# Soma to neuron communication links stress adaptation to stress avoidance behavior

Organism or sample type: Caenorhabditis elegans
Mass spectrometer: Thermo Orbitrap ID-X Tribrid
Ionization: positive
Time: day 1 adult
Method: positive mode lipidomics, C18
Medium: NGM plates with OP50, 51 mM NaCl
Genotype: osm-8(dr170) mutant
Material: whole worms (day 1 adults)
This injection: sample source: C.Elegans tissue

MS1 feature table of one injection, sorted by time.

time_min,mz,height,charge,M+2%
5.44,400.2692,1.3e5,-,-
5.44,852.5741,1.0e5,-,-
5.46,478.3889,1.0e6,1,-
5.46,379.2817,9.5e5,1,-
5.46,402.3576,8.0e5,1,-
5.46,588.4468,7.1e5,1,-
5.46,1065.1599,6.1e5,2,-
5.46,710.4426,4.7e5,3,-
5.46,593.4021,3.1e5,1,-
5.46,616.4779,2.3e5,-,-
5.46,492.4045,2.2e5,1,-
5.46,533.3338,1.7e5,-,-
5.46,429.2398,1.6e5,-,-
5.49,798.5064,6.3e5,1,-
5.49,830.5904,2.0e5,1,-
5.49,359.2064,1.1e5,-,-
5.51,846.5852,2.4e5,1,-
5.51,773.5160,1.6e5,-,-
5.54,756.5031,2.2e5,1,-
5.54,490.3373,1.8e5,-,-
5.54,449.2942,1.2e5,-,-
5.56,464.2852,3.5e5,-,-
5.56,319.1945,1.4e5,-,-
5.56,472.2902,9.8e4,-,-
5.59,786.5642,3.4e5,1,-
5.61,259.1903,9.8e5,1,-
5.61,642.4645,6.0e5,1,-
5.61,388.3420,5.2e5,1,-
5.61,458.4202,4.4e5,1,-
5.61,414.3576,1.9e5,-,-
5.61,783.5739,1.6e5,-,-
5.61,472.4359,1.3e5,-,-
5.61,430.3889,1.3e5,-,-
5.61,409.2629,1.1e5,-,-
5.64,370.3314,3.7e5,-,-
5.64,818.5227,3.0e5,2,-
5.64,702.2133,1.7e5,1,-
5.64,410.2747,1.3e5,-,-
5.67,851.0435,2.0e5,-,-
5.69,733.9492,3.6e5,2,-
5.69,1466.8911,1.8e5,1,84
5.69,831.5940,1.1e5,-,-
5.69,752.4857,9.7e4,-,-
5.72,490.3009,1.7e5,-,-
5.74,774.5064,8.3e5,1,13
5.74,784.5485,7.5e5,1,-
5.74,524.3709,4.3e5,-,-
5.74,415.3567,2.0e5,-,-
5.74,460.4147,1.2e5,-,-
5.77,796.5484,3.6e5,-,-
5.77,780.5173,2.6e5,1,-
5.77,778.5015,1.8e5,1,-
5.77,575.3045,9.7e4,-,-
5.79,679.5616,5.5e5,-,-
5.79,338.3417,4.7e5,1,-
5.79,840.5748,4.6e5,1,-
5.79,354.3729,2.6e5,-,-
5.79,584.4518,1.4e5,-,-
5.79,827.5624,1.4e5,-,-
5.79,464.2489,1.2e5,-,-
5.82,318.2274,1.7e5,-,-
5.84,473.3178,1.0e6,1,-
5.84,560.4228,6.0e5,1,-
5.84,518.3761,5.5e5,1,-
5.84,808.5484,3.4e5,1,-
5.84,574.4386,2.3e5,-,-
5.84,760.5122,1.8e5,-,-
5.84,490.3456,1.6e5,-,-
5.84,495.3008,1.1e5,-,-
5.87,426.4306,3.0e5,-,-
5.87,531.3713,2.2e5,-,-
5.87,772.5484,2.1e5,1,-
5.87,846.5636,1.1e5,-,-
5.89,408.2591,4.7e5,-,-
5.89,804.5751,4.1e5,1,-
5.89,790.5590,1.8e5,1,-
5.89,344.2430,1.7e5,-,-
5.89,518.3320,1.4e5,-,-
5.92,808.5124,2.9e5,-,-
5.92,430.4253,2.8e5,-,-
5.92,520.3113,1.7e5,-,-
5.92,407.3494,1.7e5,-,-
5.92,688.4510,1.5e5,2,-
5.92,724.4907,1.1e5,-,-
5.92,1376.3982,1.0e5,-,-
5.94,917.5996,1.3e5,3,-
5.97,812.5224,9.9e5,1,15
5.97,861.2174,2.4e5,3,-
5.97,646.4161,2.3e5,-,-
5.97,1292.3265,1.9e5,-,-
5.97,489.3129,1.7e5,-,-
5.97,534.3721,1.3e5,-,-
5.97,646.6667,1.2e5,-,-
5.97,688.7024,1.2e5,-,-
5.99,390.2485,4.9e5,-,-
5.99,576.4181,1.3e5,-,-
6.02,804.4688,2.8e5,-,-
6.02,788.5802,2.4e5,1,-
6.02,801.5821,1.8e5,-,-
6.02,806.4664,1.6e5,-,-
6.02,420.2954,1.1e5,-,-
6.02,776.5432,9.9e4,-,-
6.05,410.3991,8.2e5,1,-
6.05,828.5749,4.2e5,1,-
6.05,427.2513,1.1e5,-,-
6.07,476.3294,4.9e5,-,-
6.07,504.3607,4.2e5,-,-
6.07,459.3023,3.0e5,-,-
6.07,546.4075,2.8e5,-,-
6.07,785.5520,2.7e5,-,-
6.07,342.2274,1.1e5,-,-
6.07,316.2481,1.1e5,-,-
6.10,822.5041,5.4e5,1,-
6.10,391.2522,1.1e5,-,-
6.10,786.5304,1.1e5,-,-
6.10,400.3420,1.0e5,-,-
6.12,326.3417,7.5e5,1,-
6.12,448.2904,4.5e5,-,-
6.12,834.5277,2.5e5,1,-
6.12,824.5438,2.2e5,1,-
6.12,538.3220,1.0e5,-,-
6.12,426.3941,1.0e5,-,-
6.15,798.5642,9.2e5,1,-
6.15,462.3060,2.5e5,-,-
6.17,352.2329,3.6e5,-,-
6.17,488.3216,1.4e5,-,-
6.20,750.5064,6.5e5,1,-
6.20,861.5515,4.3e5,-,-
6.20,508.3115,1.4e5,-,-
6.20,646.1651,1.2e5,-,-
6.20,546.3634,1.0e5,-,-
6.22,406.2434,6.4e5,-,-
6.22,404.2642,4.6e5,1,-
6.22,304.1754,2.7e5,-,-
6.22,476.2852,2.5e5,-,-
6.22,388.2330,2.4e5,-,-
6.22,450.3060,2.2e5,-,-
6.22,1291.3231,2.1e5,2,-
6.22,294.1911,2.1e5,-,-
6.22,466.3008,1.9e5,-,-
6.22,358.2588,1.6e5,-,-
6.22,510.2908,1.4e5,-,-
6.22,271.1903,1.2e5,-,-
6.22,271.1149,1.1e5,-,-
6.22,295.1514,1.0e5,-,-
6.25,818.5908,6.0e5,1,-
6.25,822.5640,5.8e5,1,-
6.25,420.2591,4.9e5,-,-
6.25,1206.7493,3.8e5,2,-
6.25,774.5280,2.6e5,-,-
6.25,438.2696,2.5e5,-,-
6.25,787.5677,2.1e5,-,-
6.25,494.2959,2.1e5,-,-
6.25,357.1519,2.0e5,-,-
6.25,368.2278,2.0e5,-,-
6.25,482.2959,1.8e5,-,-
6.25,366.2485,1.8e5,-,-
6.25,364.1966,1.6e5,-,-
6.25,419.1887,1.6e5,-,-
6.25,433.2543,1.6e5,-,-
6.25,421.2546,1.5e5,-,-
6.25,512.3063,1.5e5,-,-
6.25,604.1292,1.5e5,-,-
6.25,377.2284,1.4e5,-,-
6.25,297.1306,1.4e5,-,-
6.25,292.1754,1.4e5,-,-
6.25,411.1988,1.4e5,-,-
6.25,310.2351,1.3e5,-,-
6.25,417.2594,1.3e5,-,-
6.25,442.2646,1.3e5,-,-
6.25,439.2298,1.2e5,-,-
6.25,369.1519,1.1e5,-,-
6.25,409.2192,1.1e5,-,-
6.25,457.2043,1.1e5,-,-
6.25,477.2801,1.1e5,-,-
6.25,504.2802,1.0e5,-,-
6.25,401.2157,1.0e5,-,-
6.25,513.2668,1.0e5,-,-
6.25,548.3427,1.0e5,-,-
6.25,451.2648,1.0e5,-,-
6.25,516.3164,1.0e5,-,-
6.25,439.1937,9.9e4,-,-
6.25,423.1989,9.8e4,-,-
6.25,501.2670,9.8e4,-,-
6.27,419.3494,4.6e5,-,-
6.27,442.4254,4.3e5,1,-
6.27,804.8352,2.7e5,3,-
6.27,806.5320,2.2e5,1,-
6.27,383.3307,2.0e5,-,-
6.27,480.2801,1.9e5,-,-
6.27,960.1118,1.7e5,2,-
6.27,504.3164,1.6e5,-,-
6.27,483.2560,1.4e5,-,-
6.27,426.2697,1.4e5,-,-
6.27,410.2383,1.4e5,-,-
6.27,431.1886,1.3e5,-,-
6.27,825.5828,1.3e5,-,-
6.27,434.3110,1.2e5,-,-
6.27,467.2600,1.2e5,-,-
6.27,420.2227,1.1e5,-,-
